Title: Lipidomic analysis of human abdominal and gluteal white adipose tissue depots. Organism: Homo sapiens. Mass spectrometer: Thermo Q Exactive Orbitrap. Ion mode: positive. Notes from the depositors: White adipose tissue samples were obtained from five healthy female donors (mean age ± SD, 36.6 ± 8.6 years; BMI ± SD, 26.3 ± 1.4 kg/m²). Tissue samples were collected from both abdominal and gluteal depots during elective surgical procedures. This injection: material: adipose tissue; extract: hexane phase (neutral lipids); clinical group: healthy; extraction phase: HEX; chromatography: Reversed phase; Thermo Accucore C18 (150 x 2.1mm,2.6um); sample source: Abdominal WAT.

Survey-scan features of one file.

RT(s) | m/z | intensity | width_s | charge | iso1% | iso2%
1614 | 839.7915 | 1.1e5 | 19 | - | - | -
1614 | 550.2192 | 9.7e4 | 263 | - | - | -
1614 | 862.7507 | 8.8e4 | 52 | - | - | -
1614 | 896.7745 | 8.6e4 | 43 | - | - | -
1616 | 371.3165 | 1.2e6 | 518 | 1 | 25 | -
1616 | 548.5054 | 8.0e5 | 436 | 1 | 41 | -
1616 | 284.2954 | 4.2e5 | 521 | - | - | -
1616 | 684.2046 | 3.6e5 | 531 | 1 | 67 | -
1616 | 699.2575 | 2.4e5 | 563 | - | - | -
1616 | 565.5686 | 2.0e5 | 353 | - | - | -
1616 | 612.1841 | 1.4e5 | 436 | - | - | -
1616 | 799.6811 | 1.2e5 | 269 | - | - | -
1616 | 252.0507 | 1.2e5 | 373 | - | - | -
1616 | 377.3272 | 1.1e5 | 427 | - | - | -
1616 | 446.3486 | 9.3e4 | 170 | - | - | -
1619 | 624.2378 | 4.1e5 | 513 | 1 | 59 | -
1619 | 328.0821 | 3.3e5 | 510 | - | - | -
1619 | 496.4221 | 3.3e5 | 579 | 1 | 28 | -
1619 | 259.1910 | 1.8e5 | 454 | - | - | -
1619 | 363.2536 | 1.7e5 | 438 | - | - | -
1619 | 315.2537 | 1.3e5 | 438 | - | - | -
1619 | 859.7666 | 1.1e5 | 19 | - | - | -
1619 | 889.8073 | 8.7e4 | 27 | - | - | -
1622 | 978.9446 | 4.3e5 | 33 | 1 | 72 | -
1622 | 922.9187 | 3.1e5 | 14 | 1 | 62 | -
1622 | 330.0091 | 1.8e5 | 473 | - | - | -
1622 | 983.9001 | 1.6e5 | 22 | - | - | -
1622 | 1039.9053 | 1.5e5 | 11 | - | - | -
1622 | 267.2325 | 1.1e5 | 425 | - | - | -
1622 | 267.1593 | 8.3e4 | 33 | - | - | -
1624 | 335.2213 | 1.1e5 | 346 | - | - | -
1624 | 478.1796 | 8.8e4 | 19 | - | - | -
1624 | 888.7661 | 8.4e4 | 16 | - | - | -
1627 | 1059.0080 | 5.6e5 | 13 | 1 | 65 | -
1627 | 801.6965 | 3.2e5 | 57 | 1 | 50 | -
1627 | 459.3034 | 1.2e5 | 199 | - | - | -
1627 | 798.7491 | 1.1e5 | 35 | - | - | -
1630 | 1153.1235 | 2.4e5 | 30 | 1 | 76 | -
1630 | 637.3066 | 2.2e5 | 484 | - | - | -
1630 | 825.6970 | 2.0e5 | 353 | - | - | -
1630 | 851.7143 | 1.9e5 | 428 | - | - | -
1630 | 422.3273 | 1.7e5 | 441 | - | - | -
1630 | 442.3711 | 1.1e5 | 162 | - | - | -
1630 | 655.3369 | 1.1e5 | 332 | - | - | -
1630 | 448.3516 | 1.0e5 | 180 | - | - | -
1630 | 341.2330 | 8.4e4 | 57 | - | - | -
1633 | 319.2849 | 1.1e5 | 379 | - | - | -
1633 | 363.3113 | 9.3e4 | 108 | - | - | -
1633 | 819.7301 | 8.7e4 | 27 | - | - | -
1635 | 855.7427 | 7.7e5 | 366 | 1 | 61 | -
1635 | 420.3199 | 2.2e5 | 497 | - | - | -
1635 | 252.1893 | 1.4e5 | 481 | - | - | -
1635 | 811.7599 | 1.0e5 | 44 | - | - | -
1635 | 935.8083 | 9.7e4 | 92 | - | - | -
1635 | 325.2381 | 7.6e4 | 30 | - | - | -
1638 | 992.9605 | 1.0e6 | 19 | 1 | 71 | 29
1638 | 829.7278 | 9.8e5 | 14 | 1 | 53 | 15
1638 | 1032.9921 | 5.7e5 | 16 | 1 | 71 | -
1638 | 997.9161 | 3.5e5 | 19 | 1 | 63 | -
1638 | 1037.9473 | 2.1e5 | 11 | - | - | -
1638 | 1127.1070 | 1.9e5 | 11 | - | - | -
1638 | 1179.1394 | 1.9e5 | 11 | - | - | -
1638 | 376.2703 | 1.7e5 | 481 | - | - | -
1638 | 432.3330 | 1.1e5 | 414 | - | - | -
1638 | 552.5084 | 8.0e4 | 22 | - | - | -
1641 | 1073.0238 | 1.0e6 | 14 | 1 | 76 | 27
1641 | 1077.9790 | 3.4e5 | 14 | - | - | -
1641 | 626.2372 | 1.8e5 | 457 | - | - | -
1641 | 1099.0378 | 1.3e5 | 19 | - | - | -
1641 | 557.4465 | 9.9e4 | 33 | - | - | -
1641 | 415.1069 | 8.7e4 | 27 | - | - | -
1644 | 839.7914 | 1.4e5 | 30 | - | - | -
1644 | 258.1368 | 8.5e4 | 27 | - | - | -
1646 | 369.1259 | 8.9e5 | 515 | 1 | 25 | -
1646 | 359.8596 | 1.1e5 | 285 | - | - | -
1649 | 447.3479 | 3.3e5 | 494 | - | - | -
1649 | 273.1855 | 2.8e5 | 499 | - | - | -
1649 | 611.1865 | 1.9e5 | 518 | - | - | -
1649 | 308.2802 | 1.3e5 | 441 | - | - | -
1649 | 614.5691 | 9.9e4 | 364 | - | - | -
1649 | 532.3860 | 9.5e4 | 246 | - | - | -
1652 | 857.7584 | 8.2e5 | 16 | - | - | -
1652 | 251.0474 | 8.2e5 | 518 | - | - | -
1652 | 286.9589 | 3.5e5 | 381 | - | - | -
1652 | 859.7669 | 1.5e5 | 19 | - | - | -
1652 | 702.5382 | 9.8e4 | 116 | - | - | -
1652 | 269.1751 | 9.2e4 | 276 | - | - | -
1652 | 750.6264 | 9.0e4 | 131 | - | - | -
1654 | 327.0787 | 1.6e6 | 507 | - | - | -
1654 | 446.2760 | 1.4e6 | 589 | - | - | -
1654 | 418.2445 | 1.3e6 | 597 | 1 | 24 | -
1654 | 1047.0081 | 1.0e6 | 14 | 1 | 76 | 30
1654 | 1051.9632 | 3.4e5 | 16 | 1 | 84 | -
1654 | 618.3499 | 3.0e5 | 563 | - | - | -
1654 | 866.8179 | 1.6e5 | 87 | - | - | -
1654 | 1006.9765 | 9.2e4 | 19 | - | - | -
1654 | 283.8405 | 7.8e4 | 33 | - | - | -
1657 | 279.1597 | 1.7e6 | 505 | - | - | -
1657 | 313.1441 | 1.5e6 | 515 | 1 | 23 | -
1657 | 419.3166 | 7.4e5 | 510 | - | - | -
1657 | 1087.0394 | 1.8e5 | 11 | - | - | -
1657 | 433.3324 | 1.8e5 | 510 | - | - | -
1657 | 288.9559 | 1.3e5 | 335 | - | - | -
1657 | 793.7133 | 1.2e5 | 165 | - | - | -
1657 | 740.6405 | 9.5e4 | 198 | - | - | -
1657 | 926.8176 | 8.5e4 | 19 | - | - | -
1657 | 701.2560 | 8.3e4 | 24 | - | - | -
1660 | 628.4993 | 1.2e5 | 346 | - | - | -
1660 | 275.2013 | 8.5e4 | 49 | - | - | -
1660 | 522.3861 | 8.5e4 | 33 | - | - | -
1660 | 256.8214 | 7.9e4 | 43 | - | - | -
1660 | 889.8074 | 7.6e4 | 13 | - | - | -
1663 | 882.8363 | 1.6e5 | 27 | - | - | -
1663 | 726.6254 | 1.0e5 | 164 | - | - | -
1665 | 267.1961 | 7.1e5 | 531 | - | - | -
1665 | 758.2233 | 2.8e5 | 563 | - | - | -
1665 | 270.2798 | 1.6e5 | 387 | - | - | -
1665 | 291.8722 | 1.0e5 | 173 | - | - | -
1665 | 531.4096 | 9.5e4 | 97 | - | - | -
1665 | 337.2166 | 9.4e4 | 215 | - | - | -
1665 | 276.8791 | 8.0e4 | 49 | - | - | -
1668 | 400.8284 | 2.1e5 | 422 | - | - | -
1668 | 536.1669 | 1.7e5 | 454 | - | - | -
1668 | 1061.0242 | 1.7e5 | 11 | 1 | 88 | -
1668 | 253.1805 | 1.3e5 | 449 | - | - | -
1668 | 263.0821 | 1.1e5 | 344 | - | - | -
1668 | 450.3589 | 8.6e4 | 54 | - | - | -
1668 | 271.1897 | 8.5e4 | 41 | - | - | -
1671 | 1101.0543 | 2.3e5 | 14 | 1 | 73 | -
1671 | 1020.9920 | 1.8e5 | 22 | 1 | 76 | -
1671 | 312.3267 | 1.7e5 | 515 | - | - | -
1671 | 289.2744 | 1.3e5 | 433 | - | - | -
1671 | 819.7303 | 7.8e4 | 30 | - | - | -
1673 | 411.1730 | 1.8e5 | 465 | - | - | -
1673 | 332.8406 | 9.8e4 | 123 | - | - | -
1673 | 300.2176 | 8.1e4 | 16 | - | - | -
1673 | 325.2379 | 8.0e4 | 30 | - | - | -
1673 | 341.0944 | 7.7e4 | 27 | - | - | -
1676 | 280.1631 | 3.2e5 | 510 | - | - | -
1676 | 767.6974 | 8.5e4 | 46 | - | - | -
1679 | 401.2184 | 1.4e5 | 427 | - | - | -
1679 | 371.1020 | 8.6e4 | 308 | - | - | -
1681 | 1075.0391 | 2.5e5 | 13 | 1 | 88 | -
1681 | 252.9978 | 2.3e5 | 521 | - | - | -
1681 | 739.6296 | 8.9e4 | 83 | - | - | -
1681 | 638.3106 | 8.0e4 | 35 | - | - | -
1681 | 846.4869 | 7.8e4 | 27 | - | - | -
1681 | 552.5083 | 7.2e4 | 24 | - | - | -
1684 | 363.1725 | 1.1e5 | 142 | - | - | -
1684 | 333.3006 | 1.0e5 | 340 | - | - | -
1684 | 486.3798 | 8.4e4 | 13 | - | - | -
1687 | 257.1371 | 8.1e4 | 46 | - | - | -
1687 | 351.2535 | 7.9e4 | 49 | - | - | -
1692 | 429.8444 | 1.1e5 | 354 | - | - | -
1692 | 478.1795 | 9.2e4 | 83 | - | - | -
1692 | 282.2798 | 8.3e4 | 35 | - | - | -
1695 | 404.3016 | 1.2e5 | 365 | - | - | -
1695 | 275.2011 | 9.1e4 | 53 | - | - | -
1695 | 522.3862 | 8.0e4 | 13 | - | - | -
1698 | 265.2169 | 1.9e5 | 513 | - | - | -
1698 | 392.7964 | 8.3e4 | 45 | - | - | -
1698 | 261.2220 | 8.1e4 | 29 | - | - | -
1698 | 565.8198 | 6.9e4 | 32 | - | - | -
1698 | 294.2151 | 6.9e4 | 40 | - | - | -
1700 | 329.0057 | 1.6e6 | 502 | - | - | -
1700 | 251.0008 | 3.2e5 | 502 | - | - | -
1700 | 654.3334 | 2.8e5 | 563 | - | - | -
1700 | 255.2324 | 2.2e5 | 523 | - | - | -
1700 | 341.0943 | 9.1e4 | 96 | - | - | -
1700 | 263.1649 | 8.3e4 | 59 | - | - | -
1703 | 612.5577 | 8.0e5 | 610 | 1 | 47 | -
1703 | 331.0028 | 5.2e5 | 494 | - | - | -
1703 | 646.3813 | 4.1e5 | 579 | - | - | -
1703 | 453.3264 | 2.2e5 | 581 | - | - | -
1703 | 826.7006 | 1.0e5 | 143 | - | - | -
1703 | 898.7364 | 9.5e4 | 172 | - | - | -
1703 | 340.2938 | 8.0e4 | 43 | - | - | -
1706 | 327.0088 | 1.7e6 | 502 | - | - | -
1706 | 287.2223 | 1.3e5 | 398 | - | - | -
1706 | 336.3114 | 1.3e5 | 403 | - | - | -
1706 | 712.6098 | 9.2e4 | 86 | - | - | -
1706 | 655.5722 | 8.9e4 | 99 | - | - | -
1706 | 541.4517 | 8.1e4 | 37 | - | - | -
1706 | 371.3274 | 7.8e4 | 35 | - | - | -
1708 | 773.2764 | 8.7e4 | 97 | - | - | -
1711 | 283.2638 | 2.7e5 | 573 | - | - | -
1711 | 893.8005 | 1.5e5 | 481 | - | - | -
1711 | 416.3549 | 9.1e4 | 115 | - | - | -
1711 | 767.6972 | 8.9e4 | 43 | - | - | -
1711 | 341.2329 | 7.7e4 | 37 | - | - | -
1714 | 328.0122 | 1.9e5 | 468 | - | - | -
1716 | 336.2387 | 8.2e4 | 27 | - | - | -
1716 | 342.2283 | 7.1e4 | 24 | - | - | -
1719 | 452.3957 | 3.4e5 | 579 | - | - | -
1719 | 452.2350 | 9.9e4 | 29 | - | - | -
1719 | 272.2227 | 9.5e4 | 75 | - | - | -
1719 | 767.6607 | 8.1e4 | 88 | - | - | -
1721 | 540.4483 | 2.5e5 | 571 | - | - | -
1721 | 373.2957 | 8.5e4 | 136 | - | - | -
1724 | 427.8476 | 1.7e5 | 436 | - | - | -
